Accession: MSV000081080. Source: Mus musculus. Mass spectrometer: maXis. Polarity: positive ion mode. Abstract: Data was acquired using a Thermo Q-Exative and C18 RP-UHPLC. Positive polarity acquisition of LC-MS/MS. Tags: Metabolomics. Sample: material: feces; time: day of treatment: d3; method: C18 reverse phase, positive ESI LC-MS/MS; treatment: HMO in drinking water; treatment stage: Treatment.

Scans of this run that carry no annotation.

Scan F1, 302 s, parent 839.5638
strong (>30%): 431.276 432.279
medium (5-30%): 120.084 129.103 155.116 185.099 226.118 328.152 331.112 334.096 355.276 433.231 438.165 460.250 477.268 497.951 669.397 703.634
weak (<5%): 112.086 184.067 240.133 257.124 351.165 449.296 452.233 580.499 757.842 802.740

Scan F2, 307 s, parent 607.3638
strong (>30%): 607.364
medium (5-30%): 110.072 111.103 116.086 120.083 129.099 159.126 168.098 180.105 194.134 201.984 215.140 254.085 299.127 315.147 367.865 371.219 375.431 430.827 437.176 464.362 498.191 498.368 535.342 536.346 537.350 550.362 605.290

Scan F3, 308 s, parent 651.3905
strong (>30%): 579.371 651.395
medium (5-30%): 84.084 86.098 89.868 110.075 113.061 116.074 129.104 185.169 209.141 274.217 281.157 315.168 337.188 351.660 354.125 437.288 438.153 438.894 439.665 489.836 522.331 524.359 527.269 547.111 580.377 587.171

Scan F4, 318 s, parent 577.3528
strong (>30%): 505.335 577.354
medium (5-30%): 506.337
weak (<5%): 95.085 116.069 129.101 139.055 149.093 161.122 175.027 176.108 219.981 235.257 245.163 253.161 289.191 290.195 317.188 323.193 361.938 447.287 456.399 464.254 472.273 505.870 507.340 536.874 575.347

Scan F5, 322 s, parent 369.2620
strong (>30%): 369.260
medium (5-30%): 124.996 125.100 146.059 159.118 178.096 198.138 199.110 212.918 231.095 243.944 248.982 253.003 254.926 271.933 273.171 279.210 284.913 285.948 299.149 311.947 320.950 336.953 344.867 355.269 367.242

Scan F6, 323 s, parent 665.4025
strong (>30%): 665.409
medium (5-30%): 83.065 84.082 101.075 120.084 136.074 183.105 199.104 217.092 379.246 384.208 385.165 440.136 471.275 472.279 489.286 505.007 545.735 549.205 562.582 569.236 570.249 587.268 588.280 593.383 603.820 622.023 634.076

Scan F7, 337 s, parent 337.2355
strong (>30%): 337.235
medium (5-30%): 93.072 95.052 173.134 180.044 203.093 247.024 305.135 319.209 335.213
weak (<5%): 103.957 115.012 164.109 170.068 199.076 201.084 208.024 213.101 217.151 223.088 224.039 224.131 262.897 271.099 284.899 316.924 320.128 334.179

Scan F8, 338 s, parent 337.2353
strong (>30%): 337.235
medium (5-30%): 105.071 110.973 117.065 119.083 158.089 162.925 176.157 177.988 179.106 182.042 183.119 197.098 201.055 203.048 205.033 225.001 241.119 245.103 273.891 276.906 293.142 294.928 307.058 314.388 314.893 319.206 335.222

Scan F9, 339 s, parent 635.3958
strong (>30%): 635.398
medium (5-30%): 563.375 564.381
weak (<5%): 110.077 123.092 129.103 187.057 193.099 209.089 209.147 228.164 277.102 299.163 337.240 353.199 413.256 415.233 437.265 455.321 459.764 493.009 497.787 501.322 505.335 530.271 533.971 565.382 595.280

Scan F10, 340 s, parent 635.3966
strong (>30%): 563.376 635.398
medium (5-30%): 564.381
weak (<5%): 109.105 131.079 157.104 241.105 244.090 305.197 344.192 351.925 353.199 372.217 387.858 396.919 407.663 411.829 447.292 451.266 465.052 493.410 505.343 512.459 523.795 526.505 532.420 538.395 564.289

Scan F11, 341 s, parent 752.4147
strong (>30%): 86.098 129.103 159.093 161.090 200.103 201.125 229.121 230.097 231.080 244.094 248.109 286.141 287.144 298.106 315.128 474.168
medium (5-30%): 116.069 186.117 213.070 216.100 232.080 243.142 284.162 312.155 357.175 385.207 569.291 651.435

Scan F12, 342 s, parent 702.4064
strong (>30%): 333.181
medium (5-30%): 215.137 229.154 287.175 334.183 335.187 446.264 474.259 587.342
weak (<5%): 86.103 91.054 116.070 129.068 169.135 198.121 199.183 214.127 227.178 259.174 289.172 297.166 315.174 333.236 402.240 430.234 475.264 588.330 644.013

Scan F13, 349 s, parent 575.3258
strong (>30%): 271.181 272.183 299.176 319.182
medium (5-30%): 86.100 95.083 98.099 116.072 124.114 158.099 159.104 172.116 186.132 206.101 229.155 273.186 300.180 321.182 335.234 347.180 347.246 354.002 381.180 392.350 412.260 413.256 447.166 521.173

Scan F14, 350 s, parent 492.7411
strong (>30%): 116.071 343.157
medium (5-30%): 86.099 117.075 205.089 216.112 230.099 255.123 256.144 259.181 264.129 271.131 339.673 342.656 344.121 351.659 356.163 365.162 398.200 399.198 412.191 422.196 430.190 437.301 443.171 447.242 450.193 457.213

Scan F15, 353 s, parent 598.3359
strong (>30%): 162.056 190.050 208.062 355.263
medium (5-30%): 86.098 107.087 119.089 129.101 130.093 134.061 146.061 163.059 187.148 191.054 207.136 209.065 209.132 238.166 243.143 244.096 245.153 259.166 337.255 356.264
weak (<5%): 148.118 183.113 220.111 357.175

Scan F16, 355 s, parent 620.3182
strong (>30%): 393.971 477.988 540.005 558.018
medium (5-30%): 186.963 230.043 248.982 269.937 274.931 289.943 290.930 291.939 309.953 311.950 329.959 331.953 351.959 353.956 395.967 413.267 413.976 415.971 455.986 457.981 475.991 541.010 559.017 620.318

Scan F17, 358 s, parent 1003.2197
strong (>30%): 244.093 315.133 359.137 474.165 587.241
medium (5-30%): 104.054 112.055 129.102 138.073 228.181 231.078 243.120 248.103 251.182 319.961 341.129 430.270 435.171 458.144 542.249 569.289 588.286 606.956 621.262 759.869 832.233 913.522 920.004

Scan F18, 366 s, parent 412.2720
strong (>30%): 79.056 105.069 107.088 119.088 145.099 147.118 149.131 157.102 159.118 161.135 169.115 175.145 207.131 223.002 250.155 261.185 283.833 289.211 295.051 295.195 313.178 352.899 353.201 355.262 356.873 357.280 358.282 372.049

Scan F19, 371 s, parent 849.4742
strong (>30%): 129.101 287.176 315.167 412.214 480.248
medium (5-30%): 86.098 104.052 143.079 187.140 201.125 229.117 229.183 231.075 244.097 271.144 298.102 299.139 325.160 356.234 356.264 411.131 482.256 497.308 541.335 544.327 587.256 621.325 706.754

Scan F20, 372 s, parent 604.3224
strong (>30%): 214.048 413.266 604.323
medium (5-30%): 129.104 201.124 215.050 216.055 414.270 431.244 467.275 523.808
weak (<5%): 116.074 156.088 168.145 169.135 173.083 193.130 248.021 248.175 281.120 305.165 333.184 362.308 415.270 446.160 451.895 455.040 471.824

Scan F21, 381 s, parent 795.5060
strong (>30%): 795.506
medium (5-30%): 95.085 174.037 192.071 201.123 229.171 271.138 271.226 354.881 490.236 517.010 518.775 526.136 526.733 560.863 567.331 568.364 586.247 625.669 638.217 655.911 685.357 687.721 693.965 753.383 792.449 793.392 793.455

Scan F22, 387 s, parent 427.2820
strong (>30%): 427.279
medium (5-30%): 95.083 109.100 119.078 123.086 126.944 135.129 174.144 184.094 193.871 203.091 263.907 277.916 287.240 303.245 313.878 317.094 327.886 330.067 332.836 332.941 342.859 364.860 377.120 380.366 391.834 397.822 409.336

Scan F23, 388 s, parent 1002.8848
strong (>30%): 231.081 244.094 315.134 474.162 587.247
medium (5-30%): 129.102 159.088 189.088 200.109 216.106 232.083 248.108 286.137 298.105 329.179 341.131 359.136 383.248 456.152 475.173 544.241 588.254 645.313 671.397 712.781 765.455 966.560 1002.894

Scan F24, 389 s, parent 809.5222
strong (>30%): 809.521
medium (5-30%): 737.501 738.514 807.393
weak (<5%): 120.083 129.104 133.087 159.094 186.084 189.164 195.152 204.081 228.137 235.105 240.141 243.181 354.169 391.191 430.880 444.270 473.190 490.144 503.753 524.313 576.339 620.265 623.175 667.154

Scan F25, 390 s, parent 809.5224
strong (>30%): 809.522
medium (5-30%): 737.499 738.507
weak (<5%): 88.981 103.110 130.063 145.095 148.068 158.102 159.092 186.101 228.140 243.106 269.161 336.137 403.157 470.206 485.052 490.311 492.571 522.649 599.280 612.812 637.780 643.073 671.021 673.846 754.415

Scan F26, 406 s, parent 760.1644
strong (>30%): 86.096 129.104 130.107 201.122 231.080 298.109 359.138 474.163 569.239
medium (5-30%): 84.082 159.092 161.093 173.130 187.147 216.093 227.065 230.102 230.156 244.090 284.158 315.125 316.150 342.195 376.262 417.188 457.157 494.113 651.420

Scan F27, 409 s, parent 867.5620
strong (>30%): 867.564
medium (5-30%): 84.082 120.089 135.006 231.117 237.167 254.180 263.155 279.164 299.098 330.190 340.719 487.226 501.288 522.794 529.822 530.733 562.049 568.980 577.729 580.781 597.787 648.650 678.715 686.033 753.165 795.544 796.535

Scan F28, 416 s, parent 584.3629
strong (>30%): 548.352 548.859 584.363
medium (5-30%): 95.085 120.083 124.083 126.884 149.836 154.063 189.080 233.094 267.761 275.196 282.168 303.868 308.170 341.190 354.196 416.307 425.967 428.820 461.813 482.490 484.273 496.276 502.692 536.823 549.362

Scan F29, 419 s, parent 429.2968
strong (>30%): 429.296
medium (5-30%): 71.921 79.050 112.073 129.072 131.088 133.098 136.045 169.048 179.146 188.116 194.013 197.009 210.105 219.975 230.193 254.913 261.127 263.929 283.053 329.905 335.150 362.872 367.156 385.262 389.872 410.229 427.335

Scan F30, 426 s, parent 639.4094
strong (>30%): 639.406
medium (5-30%): 108.088 113.061 131.042 144.182 178.165 227.804 250.206 254.104 315.076 327.188 341.215 351.694 355.187 356.396 357.234 365.135 399.835 404.823 411.837 458.818 468.914 471.345 534.132 601.370 621.737 636.876
weak (<5%): 158.970

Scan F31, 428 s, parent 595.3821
strong (>30%): 595.380
medium (5-30%): 229.111
weak (<5%): 84.082 86.098 121.087 127.035 170.089 178.078 199.096 205.090 243.202 244.093 264.951 301.143 315.125 317.250 319.218 323.255 331.177 341.203 381.134 398.167 401.172 409.284 446.167 591.864 592.927 593.784

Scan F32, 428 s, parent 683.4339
strong (>30%): 683.432
medium (5-30%): 679.939 681.013
weak (<5%): 192.104 193.128 198.071 212.116 219.015 227.100 230.057 243.119 261.146 287.149 294.059 365.110 410.173 436.823 504.280 512.482 514.870 519.279 537.197 538.082 543.259 589.018 607.720 638.419 680.406

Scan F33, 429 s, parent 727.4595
strong (>30%): 727.457
medium (5-30%): 96.088 107.053 120.089 173.104 191.028 256.159 306.250 319.229 323.259 325.203 333.163 394.977 432.153 447.196 457.797 458.478 495.829 528.309 539.840 548.721 552.785 557.370 597.428 620.716 694.442 706.528 713.021

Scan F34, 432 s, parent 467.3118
strong (>30%): 467.312
medium (5-30%): 93.072 119.094 188.069 216.086 217.095 232.940 244.901 299.893 317.243 343.127 343.221 345.246 357.231 375.181 392.354 393.194 419.196 464.307 465.306
weak (<5%): 142.946 149.097 173.151 204.132 217.125 239.047 377.197 445.209

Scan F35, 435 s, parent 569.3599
strong (>30%): 569.359
medium (5-30%): 157.126 174.100 197.129 228.131 229.042 246.153 267.133 277.211 287.112 289.173 295.130 347.253 349.152 357.335 382.233 387.819 400.185 435.199 438.832 448.681 453.325 461.279 465.155 472.792 487.713 525.425 540.376

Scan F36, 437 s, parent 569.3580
strong (>30%): 569.358
medium (5-30%): 108.084 126.023 136.062 166.933 195.094 204.078 209.086 225.186 233.176 244.118 244.938 293.171 297.028 301.140 307.936 312.375 320.950 325.170 327.226 336.155 372.344 388.865 451.165 454.803 526.040 533.328 540.872

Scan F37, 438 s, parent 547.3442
strong (>30%): 547.345
medium (5-30%): 86.109 103.035 128.964 131.008 161.103 240.920 274.141 281.170 301.137 303.092 314.942 343.222 344.820 345.231 361.193 389.928 397.703 417.919 425.291 426.846 445.239 469.237 484.150 511.324 511.843 518.335 518.835

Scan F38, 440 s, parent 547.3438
strong (>30%): 345.234 547.346
medium (5-30%): 95.087 119.009 158.960 172.125 185.118 205.116 269.004 269.158 294.154 307.037 307.235 317.154 328.844 355.219 357.241 367.172 369.201 376.201 376.332 409.931 419.689 422.704 445.306 495.382 507.808 543.620

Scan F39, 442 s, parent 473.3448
strong (>30%): 473.345
medium (5-30%): 99.043 110.104 121.102 123.117 147.082 175.783 183.146 202.997 224.135 229.051 245.194 261.940 271.924 273.221 297.069 308.942 330.953 333.257 343.220 344.049 351.187 356.963 383.217 389.202 453.295 470.310 471.391

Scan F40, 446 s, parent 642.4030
strong (>30%): 642.406
medium (5-30%): 99.082 117.093 131.070 155.104 158.072 161.126 174.045 196.142 288.930 334.852 343.217 344.228 363.286 381.860 384.818 385.200 403.141 437.213 444.836 459.183 486.786 502.812 530.802 606.397 606.887 614.406 621.410

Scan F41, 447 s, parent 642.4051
strong (>30%): 642.404
medium (5-30%): 115.073 171.068 265.093 276.887 287.091 311.256 317.211 333.159 334.208 337.098 341.219 342.958 347.220 350.186 353.220 389.857 393.264 433.666 456.756 516.012 563.351 599.344 601.326 605.360 606.412 607.264 613.408

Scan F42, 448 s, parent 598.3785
strong (>30%): 598.378
medium (5-30%): 58.024 108.086 117.093 126.128 129.104 159.094 162.996 173.123 175.090 175.135 203.079 255.777 273.116 283.097 286.140 321.232 330.891 331.177 332.267 336.134 414.015 417.220 437.292 524.346 562.868 569.384 569.871

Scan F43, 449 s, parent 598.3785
strong (>30%): 598.376
medium (5-30%): 97.012 103.075 104.053 108.084 110.077 127.124 172.112 200.076 211.968 214.127 286.144 301.149 303.146 315.196 358.169 377.185 377.222 401.367 420.263 483.398 569.382 569.943 577.104
weak (<5%): 222.154 322.266 407.103 466.850

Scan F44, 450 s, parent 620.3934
strong (>30%): 455.986 477.988 540.006 558.018 620.390
medium (5-30%): 246.919 269.936 287.947 289.947 290.929 329.958 331.954 333.946 349.961 351.962 352.948 373.966 393.973 413.976 414.956 415.973 416.957 457.983 475.992 476.997 478.987 541.007 559.021

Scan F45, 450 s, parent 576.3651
strong (>30%): 576.363
medium (5-30%): 86.087 97.027 101.067 119.072 137.133 157.123 197.165 225.082 242.199 247.077 252.914 269.122 272.209 290.168 297.237 301.138 302.141 316.008 331.210 361.333 417.273 421.303 461.808 493.777 519.776 540.353 547.879

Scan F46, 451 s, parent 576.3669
strong (>30%): 576.363
medium (5-30%): 103.041 129.101 194.115 244.935 255.170 258.143 297.232 301.144 302.147 335.132 434.246 461.112 547.352 547.859
weak (<5%): 117.093 129.063 130.104 176.110 271.181 276.206 279.058 294.874 295.120 325.210 326.225 429.780 561.348

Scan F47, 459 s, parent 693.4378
strong (>30%): 693.437
medium (5-30%): 135.002 157.116 213.090 226.962 284.990 287.894 304.923 306.264 308.903 326.121 345.226 356.178 359.164 378.337 379.203 396.915 428.840 435.216 437.176 444.832 450.827 453.223 633.423 633.911 635.413 636.346 662.439

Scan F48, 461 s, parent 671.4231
strong (>30%): 671.425
medium (5-30%): 108.086 117.093 147.116 177.137 196.128 226.956 233.076 240.923 291.114 301.164 333.144 341.234 343.216 397.180 431.847 455.373 475.272 642.421 642.888
weak (<5%): 80.951 248.921 282.091 418.985 449.226 563.786 624.387 635.919

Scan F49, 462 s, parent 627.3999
strong (>30%): 627.397
medium (5-30%): 598.896 624.039
weak (<5%): 99.078 115.071 117.095 144.048 156.071 227.097 229.921 233.173 244.133 250.958 254.824 313.955 330.385 330.841 371.244 373.968 404.044 540.000 598.389 598.964 599.393 621.811 625.056 625.132 625.391

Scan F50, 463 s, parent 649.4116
strong (>30%): 649.414
medium (5-30%): 84.081 117.090 155.018 198.174 219.009 272.967 277.171 400.861 487.318 620.236 620.904 637.367 647.340
weak (<5%): 90.976 99.080 158.968 227.199 289.116 330.884 341.388 347.231 353.183 369.190 371.240 610.374 628.377 638.157

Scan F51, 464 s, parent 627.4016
strong (>30%): 627.397
medium (5-30%): 598.396 598.894 624.033 625.389
weak (<5%): 103.046 117.090 158.970 220.935 246.082 273.184 278.225 288.925 303.131 305.249 314.942 327.184 331.948 343.186 353.101 385.177 400.873 440.245 477.264 477.992 542.004 599.427 623.980
